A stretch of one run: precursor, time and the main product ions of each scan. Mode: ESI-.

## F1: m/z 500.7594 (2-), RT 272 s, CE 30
{"ms2": {"296.6159": 100,"297.1175": 24,"464.3002": 8,"465.3041": 2}}

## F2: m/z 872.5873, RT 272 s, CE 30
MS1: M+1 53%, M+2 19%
{"ms2": {"464.2999": 100,"465.3039": 7}}

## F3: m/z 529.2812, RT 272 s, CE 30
{"ms2": {"529.2849": 100,"297.1178": 21,"296.1100": 2,"96.9599": 1,"296.7029": 1}}

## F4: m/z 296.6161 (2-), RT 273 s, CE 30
{"ms2": {"296.6159": 100,"96.9599": 3,"496.2727": 3,"497.2800": 1}}

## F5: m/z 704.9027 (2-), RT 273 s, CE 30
{"ms2": {"296.6160": 100,"297.1177": 21,"295.6086": 3,"297.6166": 2}}

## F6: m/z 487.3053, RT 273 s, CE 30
{"ms2": {"487.3076": 100,"96.9599": 4}}

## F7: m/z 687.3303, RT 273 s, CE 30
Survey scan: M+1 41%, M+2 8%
{"ms2": {"687.3287": 100,"496.2676": 1,"511.2673": 1}}

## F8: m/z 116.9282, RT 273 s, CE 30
{"ms2": {"116.9282": 100,"99.9256": 1,"73.0294": 1}}

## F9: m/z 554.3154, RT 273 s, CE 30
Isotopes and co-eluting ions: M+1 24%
{"ms2": {"554.3141": 100,"509.2041": 3,"124.0070": 3,"472.2700": 2,"463.2012": 1,"461.1863": 1,"180.0659": 1,"102.9334": 1,"496.2746": 1,"96.9601": 1,"462.2000": 1}}

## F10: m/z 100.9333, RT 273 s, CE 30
{"ms2": {"100.9333": 100,"73.0293": 1}}

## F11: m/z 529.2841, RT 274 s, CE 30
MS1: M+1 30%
{"ms2": {"529.2834": 100,"297.1178": 7,"296.1098": 1,"96.9597": 1}}

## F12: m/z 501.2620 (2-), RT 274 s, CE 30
{"ms2": {"296.6161": 100,"297.1177": 33,"297.6157": 13}}

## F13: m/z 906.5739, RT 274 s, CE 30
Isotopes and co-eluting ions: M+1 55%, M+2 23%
{"ms2": {"498.2872": 100,"499.2909": 14,"500.2888": 5,"497.2760": 3,"496.2716": 2}}

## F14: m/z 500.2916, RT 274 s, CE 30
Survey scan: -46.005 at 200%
{"ms2": {"500.2887": 100,"297.1178": 1}}

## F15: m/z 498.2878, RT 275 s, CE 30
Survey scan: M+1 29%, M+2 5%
{"ms2": {"498.2871": 100,"498.4778": 1,"498.0938": 1,"498.4397": 1}}

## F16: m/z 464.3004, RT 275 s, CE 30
{"ms2": {"96.9599": 100,"417.3000": 50,"415.2844": 35,"435.3109": 26,"464.3006": 9,"152.9957": 8,"73.0293": 6,"74.0246": 5,"381.2798": 3,"401.3004": 2,"417.2302": 2}}

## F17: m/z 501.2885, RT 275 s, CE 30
{"ms2": {"501.2907": 100,"297.1179": 14,"465.3216": 1,"298.1149": 1}}

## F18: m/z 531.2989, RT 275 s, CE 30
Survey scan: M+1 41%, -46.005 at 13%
{"ms2": {"531.2969": 100,"59.0342": 4,"297.1194": 1,"485.2897": 1}}

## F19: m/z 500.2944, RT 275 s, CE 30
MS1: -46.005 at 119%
{"ms2": {"500.2892": 100,"297.1179": 1}}

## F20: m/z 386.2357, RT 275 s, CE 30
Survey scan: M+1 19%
{"ms2": {"386.2357": 100,"369.1385": 1,"100.9333": 1,"116.9283": 1,"351.1260": 1,"333.1156": 1,"307.1366": 1}}

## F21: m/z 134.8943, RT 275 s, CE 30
{"ms2": {"134.8943": 100,"134.8673": 4,"134.9216": 1}}

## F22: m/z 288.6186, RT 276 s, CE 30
{"ms2": {"96.9599": 100}}

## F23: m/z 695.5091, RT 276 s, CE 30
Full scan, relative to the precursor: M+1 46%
{"ms2": {"287.2220": 100,"288.2256": 4}}

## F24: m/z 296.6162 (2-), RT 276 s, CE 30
{"ms2": {"298.1169": 100,"296.6162": 46,"96.9599": 34,"497.2752": 25,"496.2722": 10,"498.2724": 8,"298.6143": 6,"243.1146": 5}}

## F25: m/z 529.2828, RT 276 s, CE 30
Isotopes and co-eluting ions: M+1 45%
{"ms2": {"529.2830": 100,"96.9597": 1}}

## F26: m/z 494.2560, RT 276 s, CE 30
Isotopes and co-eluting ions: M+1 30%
{"ms2": {"494.2558": 100,"54.9184": 4,"289.1208": 1}}

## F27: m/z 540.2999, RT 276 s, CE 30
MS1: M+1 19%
{"ms2": {"540.2976": 100,"60.0342": 4}}

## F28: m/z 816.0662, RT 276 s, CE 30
{"ms2": {"407.2786": 100,"408.2823": 19,"425.2899": 4}}

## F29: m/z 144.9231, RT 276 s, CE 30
{"ms2": {"100.9333": 100,"101.9335": 2}}

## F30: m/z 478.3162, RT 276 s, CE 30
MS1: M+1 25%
{"ms2": {"478.3163": 100,"88.0402": 6}}

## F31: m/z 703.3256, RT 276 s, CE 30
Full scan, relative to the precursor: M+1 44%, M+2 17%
{"ms2": {"703.3239": 100,"527.2646": 1}}

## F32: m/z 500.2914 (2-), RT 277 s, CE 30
{"ms2": {"296.6161": 100,"500.2903": 44,"297.1177": 31,"297.6160": 11,"502.2935": 3}}

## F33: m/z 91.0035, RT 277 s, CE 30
{"ms2": {"44.9981": 100}}

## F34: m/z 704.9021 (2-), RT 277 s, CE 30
{"ms2": {"296.6161": 100,"297.1176": 21,"295.6088": 3,"297.6163": 3}}

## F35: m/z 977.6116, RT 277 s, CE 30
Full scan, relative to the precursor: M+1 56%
{"ms2": {"498.2876": 100,"941.5074": 83,"942.5114": 17,"499.2913": 6,"923.4980": 2}}

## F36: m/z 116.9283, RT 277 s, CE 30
{"ms2": {"116.9283": 100,"99.9257": 2,"73.0294": 1}}

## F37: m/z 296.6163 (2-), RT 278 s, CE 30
{"ms2": {"298.1167": 100,"296.6161": 58,"96.9599": 33,"497.2756": 27,"496.2713": 10,"498.2748": 9}}

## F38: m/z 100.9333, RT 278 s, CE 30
{"ms2": {"100.9333": 100,"73.0294": 1}}

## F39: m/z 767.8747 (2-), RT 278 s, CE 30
{"ms2": {"296.6160": 100,"514.2828": 27,"297.1177": 21,"941.5090": 20,"942.5129": 9,"515.2863": 6,"295.6082": 4,"297.6161": 3,"296.1096": 3}}

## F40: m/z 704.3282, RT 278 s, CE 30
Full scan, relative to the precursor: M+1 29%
{"ms2": {"704.3276": 100,"297.1175": 1,"496.2724": 1,"529.2802": 1}}

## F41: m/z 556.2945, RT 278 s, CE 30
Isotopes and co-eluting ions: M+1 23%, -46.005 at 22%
{"ms2": {"556.2932": 100,"498.2890": 1,"510.2077": 1,"404.2777": 1,"476.2997": 1}}

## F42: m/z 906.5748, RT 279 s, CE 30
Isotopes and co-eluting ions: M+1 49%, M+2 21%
{"ms2": {"498.2878": 100,"499.2910": 21,"500.2894": 12}}

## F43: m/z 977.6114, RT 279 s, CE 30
{"ms2": {"498.2879": 100,"570.3424": 79,"942.5123": 54,"499.2912": 51,"571.3461": 36,"941.5095": 16,"572.3489": 14,"943.5142": 7,"500.2905": 3,"496.2728": 2}}

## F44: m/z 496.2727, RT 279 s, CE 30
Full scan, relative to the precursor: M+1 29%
{"ms2": {"496.2720": 100,"55.1424": 4}}

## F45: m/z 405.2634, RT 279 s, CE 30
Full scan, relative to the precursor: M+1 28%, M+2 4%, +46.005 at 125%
{"ms2": {"405.2621": 100,"361.2735": 1}}

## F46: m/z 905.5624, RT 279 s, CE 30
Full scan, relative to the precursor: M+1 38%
{"ms2": {"498.2876": 100,"499.2906": 64,"500.2894": 3}}

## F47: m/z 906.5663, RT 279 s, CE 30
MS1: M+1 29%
{"ms2": {"498.2877": 100,"499.2909": 93,"500.2892": 65,"297.1178": 12,"860.4512": 3,"501.2936": 3}}

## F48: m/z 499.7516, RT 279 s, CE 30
{"ms2": {"297.1179": 100}}

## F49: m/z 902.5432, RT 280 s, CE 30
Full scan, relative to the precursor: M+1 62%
{"ms2": {"496.2716": 100,"497.2752": 6,"495.3345": 4}}

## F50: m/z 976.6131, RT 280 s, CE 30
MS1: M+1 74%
{"ms2": {"570.3419": 100,"571.3458": 7}}

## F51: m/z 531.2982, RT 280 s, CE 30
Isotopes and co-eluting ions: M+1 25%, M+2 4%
{"ms2": {"531.2971": 100,"59.0342": 4,"59.0300": 1}}

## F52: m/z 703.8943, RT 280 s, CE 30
{"ms2": {"297.1176": 100,"296.1098": 7,"496.2723": 3,"298.1163": 3,"296.7031": 3}}

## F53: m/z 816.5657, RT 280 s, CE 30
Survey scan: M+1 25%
{"ms2": {"407.2754": 100,"408.2802": 39,"406.2669": 27,"405.2636": 15}}

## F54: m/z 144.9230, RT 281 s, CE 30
{"ms2": {"100.9333": 100,"101.9335": 3}}

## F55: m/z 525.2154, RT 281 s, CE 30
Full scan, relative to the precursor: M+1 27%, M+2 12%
{"ms2": {"116.9282": 100,"152.9955": 98,"437.2664": 27,"438.2695": 17,"78.9589": 13,"96.9601": 5,"153.9990": 5,"171.0064": 4,"407.2788": 3,"489.1853": 2,"481.2599": 2,"117.9284": 2}}

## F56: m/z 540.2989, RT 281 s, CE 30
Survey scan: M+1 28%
{"ms2": {"540.2978": 100,"60.0343": 4}}

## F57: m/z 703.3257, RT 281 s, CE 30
{"ms2": {"703.3244": 100,"297.1175": 8,"296.1105": 1}}

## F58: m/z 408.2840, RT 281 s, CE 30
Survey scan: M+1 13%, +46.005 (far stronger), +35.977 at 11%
{"ms2": {"408.2808": 100,"96.9599": 4,"329.2325": 1}}

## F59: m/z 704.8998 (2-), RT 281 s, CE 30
{"ms2": {"296.6159": 100,"297.1175": 37,"297.6158": 15,"298.1167": 2,"295.6086": 2}}

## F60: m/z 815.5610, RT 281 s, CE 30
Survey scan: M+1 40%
{"ms2": {"407.2767": 100,"406.2665": 54,"405.2633": 46,"408.2814": 8}}

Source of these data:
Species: Mus musculus
MS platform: Thermo Orbitrap Exploris 120
Sample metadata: treatment: sodium fluoride (gavage); extract: 80% methanol-water; dose: 24 mg/kg; time: 8 weeks; material: ileal contents; strain: C57BL/6J
Study: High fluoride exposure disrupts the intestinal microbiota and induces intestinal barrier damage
